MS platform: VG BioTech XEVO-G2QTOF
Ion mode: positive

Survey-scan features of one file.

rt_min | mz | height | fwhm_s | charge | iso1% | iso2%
0.96 | 84.045 | 5.5e2 | 2 | - | - | -
0.96 | 82.028 | 2.7e2 | 3 | - | - | -
0.97 | 100.040 | 7.7e1 | 9 | - | - | -
1.35 | 244.082 | 3.2e2 | 2 | - | - | -
1.35 | 82.029 | 2.4e2 | 3 | - | - | -
1.35 | 100.041 | 1.4e2 | 6 | - | - | -
1.52 | 84.047 | 2.0e2 | 11 | - | - | -
1.62 | 146.081 | 7.9e1 | 2 | - | - | -
1.78 | 136.077 | 1.1e2 | 4 | - | - | -
2.35 | 164.045 | 3.6e1 | 8 | - | - | -
2.43 | 163.037 | 3.8e2 | 7 | - | - | -
2.70 | 163.039 | 3.0e3 | 5 | 1 | 11 | 1
2.70 | 145.029 | 3.6e2 | 4 | - | - | -
2.71 | 135.044 | 2.0e2 | 4 | - | - | -
2.79 | 188.070 | 2.4e3 | 3 | 1 | 13 | -
2.79 | 118.065 | 7.1e2 | 3 | - | - | -
2.79 | 143.072 | 1.7e2 | 3 | - | - | -
2.80 | 146.059 | 1.4e3 | 3 | - | - | -
2.80 | 144.081 | 2.3e2 | 3 | - | - | -
3.09 | 163.038 | 8.1e2 | 3 | - | - | -
3.20 | 117.033 | 1.8e2 | 3 | - | - | -
3.90 | 303.050 | 3.9e3 | 4 | - | - | -
3.90 | 466.105 | 4.2e1 | 5 | - | - | -
3.91 | 305.053 | 1.5e2 | 4 | - | - | -
3.91 | 85.028 | 1.0e2 | 4 | - | - | -
4.18 | 449.105 | 2.0e2 | 3 | - | - | -
4.18 | 127.040 | 7.6e1 | 4 | - | - | -
4.20 | 287.055 | 4.1e3 | 4 | - | - | -
4.20 | 449.121 | 1.5e2 | 4 | - | - | -
4.20 | 85.029 | 8.7e1 | 4 | - | - | -
4.20 | 145.049 | 4.2e1 | 4 | - | - | -
4.63 | 283.166 | 1.1e2 | 2 | - | - | -
4.76 | 133.100 | 1.7e2 | 2 | - | - | -
5.22 | 171.078 | 4.4e1 | 4 | - | - | -
5.27 | 173.093 | 8.2e1 | 4 | - | - | -
5.41 | 109.063 | 8.9e1 | 6 | - | - | -
5.45 | 169.085 | 2.0e3 | 10 | - | - | -
5.45 | 170.084 | 1.7e2 | 9 | - | - | -
5.46 | 583.221 | 1.3e3 | 8 | - | - | -
5.50 | 123.079 | 7.6e2 | 4 | - | - | -
5.50 | 125.095 | 5.4e2 | 7 | - | - | -
5.50 | 171.096 | 3.9e1 | 8 | - | - | -
5.53 | 486.273 | 1.1e2 | 7 | - | - | -
5.54 | 317.170 | 1.5e2 | 11 | - | - | -
5.54 | 585.217 | 1.0e2 | 10 | - | - | -
5.55 | 467.247 | 4.8e2 | 8 | - | - | -
5.55 | 584.233 | 1.9e2 | 9 | - | - | -
5.55 | 170.091 | 1.6e2 | 4 | - | - | -
5.55 | 397.128 | 1.3e2 | 7 | - | - | -
5.57 | 1202.476 | 8.8e2 | 2 | - | - | -
5.77 | 415.225 | 1.6e2 | 11 | - | - | -
5.79 | 416.226 | 1.0e2 | 4 | - | - | -
5.80 | 451.251 | 3.7e2 | 8 | - | - | -
5.81 | 169.085 | 2.2e3 | 8 | - | - | -
5.81 | 1169.464 | 1.7e3 | 7 | 1 | 64 | 27
5.81 | 469.257 | 1.2e3 | 3 | 1 | 29 | -
5.81 | 283.170 | 3.6e2 | 6 | - | - | -
5.81 | 736.317 | 1.2e2 | 9 | - | - | -
5.81 | 1036.490 | 1.1e2 | 6 | - | - | -
5.81 | 488.229 | 4.5e1 | 5 | - | - | -
5.83 | 433.234 | 5.3e2 | 4 | 1 | 14 | -
5.83 | 1172.504 | 1.0e2 | 6 | - | - | -
5.83 | 337.171 | 8.3e1 | 6 | - | - | -
5.83 | 1152.457 | 8.0e1 | 6 | - | - | -
5.84 | 1090.472 | 1.6e2 | 5 | - | - | -
5.84 | 1072.478 | 1.1e2 | 7 | - | - | -
5.84 | 1173.492 | 1.1e2 | 4 | - | - | -
5.86 | 451.239 | 3.2e2 | 9 | - | - | -
5.86 | 531.174 | 1.5e2 | 5 | - | - | -
5.86 | 265.153 | 1.0e2 | 7 | - | - | -
5.86 | 471.239 | 4.1e1 | 5 | - | - | -
5.90 | 1151.468 | 9.3e1 | 8 | - | - | -
5.90 | 471.272 | 4.0e1 | 5 | - | - | -
6.23 | 169.086 | 1.9e2 | 4 | - | - | -
6.70 | 405.280 | 7.8e2 | 3 | - | - | -
6.70 | 159.113 | 1.3e2 | 4 | - | - | -
6.70 | 125.096 | 1.0e2 | 3 | - | - | -
6.72 | 423.288 | 3.2e3 | 4 | 1 | 29 | -
6.72 | 169.085 | 6.6e2 | 4 | 1 | 12 | -
6.72 | 255.211 | 6.0e2 | 4 | - | - | -
6.73 | 690.357 | 3.1e2 | 3 | - | - | -
6.73 | 689.367 | 2.6e2 | 7 | - | - | -
6.73 | 123.081 | 9.6e1 | 3 | - | - | -
6.73 | 157.102 | 9.1e1 | 4 | - | - | -
6.89 | 125.099 | 5.7e1 | 5 | - | - | -
6.92 | 469.259 | 5.0e3 | 5 | - | - | -
6.92 | 283.170 | 3.5e3 | 6 | - | - | -
6.92 | 470.263 | 3.3e3 | 6 | - | - | -
6.92 | 169.085 | 2.5e3 | 5 | - | - | -
6.92 | 265.159 | 1.6e3 | 5 | - | - | -
6.92 | 171.080 | 2.1e2 | 5 | - | - | -
7.38 | 267.175 | 4.0e2 | 8 | - | - | -
10.19 | 453.786 | 3.2e2 | 5 | - | - | -
10.20 | 453.776 | 1.2e2 | 5 | - | - | -
11.19 | 593.278 | 3.4e3 | 2 | - | - | -
11.52 | 149.931 | 1.8e2 | 7 | - | - | -
11.98 | 101.069 | 5.7e1 | 2 | - | - | -
12.01 | 102.125 | 6.2e1 | 5 | - | - | -
12.25 | 102.129 | 8.9e1 | 19 | - | - | -
12.48 | 102.126 | 6.1e1 | 7 | - | - | -
13.35 | 113.961 | 4.0e1 | 5 | - | - | -
13.47 | 113.964 | 5.1e1 | 6 | - | - | -
13.52 | 113.961 | 1.1e2 | 3 | - | - | -
13.84 | 100.933 | 2.9e1 | 7 | - | - | -
13.93 | 141.960 | 1.1e2 | 5 | - | - | -
13.93 | 97.970 | 1.1e2 | 3 | - | - | -
